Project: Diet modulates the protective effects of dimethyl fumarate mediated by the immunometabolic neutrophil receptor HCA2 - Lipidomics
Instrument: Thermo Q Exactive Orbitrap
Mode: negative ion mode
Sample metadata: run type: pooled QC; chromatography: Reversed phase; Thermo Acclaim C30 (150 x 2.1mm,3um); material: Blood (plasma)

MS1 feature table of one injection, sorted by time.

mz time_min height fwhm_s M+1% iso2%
2464.717 10.25 1.5e5 18 - -
1884.096 10.25 1.3e5 16 82 -
1110.483 10.25 1.1e5 27 - -
1655.136 10.25 1.1e5 37 - -
1069.513 10.25 9.3e4 23 - -
1723.128 10.25 7.9e4 27 - -
752.525 10.32 5.4e5 15 - -
1650.182 10.32 4.4e5 15 83 -
1800.149 10.32 3.7e5 23 - -
1733.159 10.32 3.7e5 18 - -
1758.170 10.32 3.1e5 21 - -
1648.190 10.32 2.5e5 15 - -
1718.171 10.32 1.8e5 20 - -
1558.116 10.32 1.7e5 23 - -
854.507 10.32 1.5e5 18 - -
1826.163 10.32 1.4e5 21 - -
1842.129 10.32 1.4e5 23 107 -
854.678 10.32 1.3e5 18 - -
868.564 10.39 5.1e5 14 - -
1716.197 10.39 5.0e5 14 - -
361.163 10.39 4.1e5 51 - -
1748.130 10.39 4.0e5 20 107 -
895.580 10.39 3.1e5 14 - -
2447.741 10.39 3.1e5 14 - -
1746.162 10.39 3.0e5 20 - -
1678.183 10.39 2.9e5 14 - -
2445.740 10.39 2.9e5 28 - -
2515.723 10.39 2.8e5 14 70 -
2582.712 10.39 2.1e5 20 - -
864.613 10.44 7.3e5 18 52 -
1610.195 10.44 7.2e5 22 61 -
773.535 10.44 7.2e5 14 - -
728.560 10.44 6.6e5 18 49 -
1562.135 10.44 4.4e5 14 83 -
1722.164 10.44 4.2e5 10 - -
877.646 10.44 3.7e5 22 - -
1572.154 10.44 1.6e5 20 - -
1606.123 10.49 7.3e5 10 92 -
801.614 10.49 6.7e5 14 - -
836.583 10.49 5.9e5 14 56 -
